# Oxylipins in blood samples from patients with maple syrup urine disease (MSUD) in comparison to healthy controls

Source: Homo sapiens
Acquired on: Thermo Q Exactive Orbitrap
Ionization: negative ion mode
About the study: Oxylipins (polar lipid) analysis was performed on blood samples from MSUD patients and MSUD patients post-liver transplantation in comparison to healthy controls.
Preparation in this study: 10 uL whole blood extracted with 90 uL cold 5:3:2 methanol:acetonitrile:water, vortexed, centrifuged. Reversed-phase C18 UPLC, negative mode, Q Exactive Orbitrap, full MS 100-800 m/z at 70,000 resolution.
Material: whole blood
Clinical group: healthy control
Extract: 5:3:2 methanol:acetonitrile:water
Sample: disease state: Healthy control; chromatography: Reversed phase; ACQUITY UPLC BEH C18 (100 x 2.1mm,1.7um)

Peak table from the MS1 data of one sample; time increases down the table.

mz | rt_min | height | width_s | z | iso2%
278.908 | 0.55 | 4.6e5 | 4 | - | -
307.907 | 0.55 | 4.2e5 | 5 | - | -
360.941 | 0.55 | 2.7e5 | 3 | - | -
155.978 | 0.55 | 2.6e5 | 5 | - | -
102.987 | 0.55 | 2.3e5 | 5 | - | -
260.942 | 0.55 | 2.2e5 | 4 | - | -
746.858 | 0.55 | 2.0e5 | 2 | - | -
278.925 | 0.55 | 2.0e5 | 4 | - | -
232.998 | 0.55 | 1.8e5 | 10 | - | -
401.950 | 0.55 | 1.7e5 | 3 | - | -
280.905 | 0.55 | 1.7e5 | 4 | - | -
215.093 | 0.55 | 1.7e5 | 33 | - | -
392.887 | 0.55 | 1.5e5 | 3 | - | -
331.001 | 0.55 | 1.4e5 | 3 | - | -
287.970 | 0.55 | 1.3e5 | 3 | - | -
745.860 | 0.55 | 1.3e5 | 2 | - | -
384.960 | 0.55 | 1.3e5 | 3 | - | -
588.904 | 0.55 | 1.2e5 | 3 | - | -
437.866 | 0.55 | 1.2e5 | 3 | - | -
394.896 | 0.55 | 1.2e5 | 3 | - | -
538.831 | 0.55 | 1.2e5 | 2 | - | -
698.865 | 0.55 | 1.1e5 | 2 | - | -
427.921 | 0.55 | 1.1e5 | 2 | - | -
296.890 | 0.55 | 1.1e5 | 3 | - | -
254.899 | 0.55 | 1.0e5 | 3 | - | -
200.004 | 0.55 | 9.5e4 | 4 | - | -
514.918 | 0.55 | 8.7e4 | 2 | - | -
488.903 | 0.55 | 5.7e5 | 3 | 1 | 42
602.883 | 0.55 | 3.3e5 | 3 | - | -
630.878 | 0.55 | 3.0e5 | 3 | - | -
408.874 | 0.55 | 2.9e5 | 3 | 1 | -
548.853 | 0.55 | 2.2e5 | 2 | - | -
631.879 | 0.55 | 2.2e5 | 2 | - | -
266.925 | 0.55 | 2.1e5 | 4 | - | -
614.901 | 0.55 | 2.1e5 | 3 | - | -
616.899 | 0.55 | 1.9e5 | 3 | 1 | -
586.906 | 0.55 | 1.6e5 | 3 | - | -
131.986 | 0.55 | 1.6e5 | 5 | - | -
760.836 | 0.55 | 1.5e5 | 2 | 1 | 84
428.916 | 0.55 | 1.3e5 | 2 | - | -
294.902 | 0.55 | 1.2e5 | 4 | - | -
507.875 | 0.55 | 1.1e5 | 2 | - | -
374.922 | 0.55 | 1.1e5 | 3 | - | -
310.871 | 0.55 | 9.1e4 | 2 | - | -
450.894 | 0.55 | 9.0e4 | 2 | - | -
473.926 | 0.56 | 4.6e5 | 3 | - | -
358.945 | 0.56 | 4.6e5 | 4 | - | -
390.934 | 0.56 | 3.0e5 | 3 | - | -
292.930 | 0.56 | 3.0e5 | 4 | - | -
618.861 | 0.56 | 2.9e5 | 3 | 1 | 74
632.877 | 0.56 | 2.3e5 | 3 | - | -
406.910 | 0.56 | 2.3e5 | 3 | - | -
603.884 | 0.56 | 2.2e5 | 3 | - | -
646.855 | 0.56 | 2.1e5 | 2 | - | -
417.928 | 0.56 | 2.1e5 | 3 | - | -
434.872 | 0.56 | 2.1e5 | 3 | - | -
604.882 | 0.56 | 2.0e5 | 3 | - | -
522.854 | 0.56 | 2.0e5 | 3 | 1 | -
422.887 | 0.56 | 1.9e5 | 4 | - | -
322.933 | 0.56 | 1.9e5 | 3 | - | -
303.947 | 0.56 | 1.8e5 | 4 | - | -
506.876 | 0.56 | 1.7e5 | 3 | - | -
520.892 | 0.56 | 1.5e5 | 3 | - | -
286.957 | 0.56 | 1.0e5 | 3 | - | -
217.020 | 0.57 | 3.1e5 | 5 | - | -
504.881 | 0.57 | 2.3e5 | 2 | - | -
744.858 | 0.57 | 1.5e5 | 3 | - | -
252.901 | 0.57 | 9.7e4 | 3 | - | -
648.854 | 0.57 | 9.7e4 | 2 | - | -
336.949 | 0.57 | 8.7e4 | 3 | - | -
276.954 | 0.57 | 5.9e5 | 4 | - | -
373.059 | 0.57 | 3.9e5 | 2 | - | -
178.948 | 0.57 | 3.3e5 | 5 | - | -
556.891 | 0.57 | 3.1e5 | 4 | - | -
234.935 | 0.57 | 2.3e5 | 4 | - | -
308.906 | 0.57 | 2.1e5 | 4 | - | -
572.869 | 0.57 | 1.9e5 | 3 | - | -
286.975 | 0.57 | 1.5e5 | 3 | - | -
334.952 | 0.57 | 1.4e5 | 3 | - | -
216.969 | 0.57 | 1.3e5 | 4 | - | -
426.932 | 0.58 | 4.7e5 | 4 | 1 | 46
454.927 | 0.58 | 4.2e5 | 4 | 1 | -
118.965 | 0.58 | 3.6e5 | 5 | - | -
359.044 | 0.58 | 2.8e5 | 1 | - | -
442.908 | 0.58 | 2.4e5 | 1 | - | -
173.030 | 0.58 | 1.4e5 | 4 | - | -
346.903 | 0.58 | 1.3e5 | 4 | - | -
261.077 | 0.58 | 1.2e5 | 1 | - | -
554.866 | 0.58 | 5.9e5 | 1 | - | -
232.922 | 0.58 | 4.4e5 | 2 | - | -
372.899 | 0.58 | 3.8e5 | 2 | - | -
622.853 | 0.58 | 3.6e5 | 2 | - | -
222.037 | 0.58 | 3.1e5 | 2 | - | -
476.921 | 0.58 | 2.9e5 | 1 | - | -
327.066 | 0.58 | 2.7e5 | 1 | - | -
524.846 | 0.59 | 5.9e5 | 1 | - | -
213.085 | 0.59 | 4.7e5 | 1 | - | -
258.918 | 0.59 | 4.6e5 | 2 | - | -
244.938 | 0.59 | 4.5e5 | 2 | - | -
199.069 | 0.59 | 2.7e5 | 1 | - | -
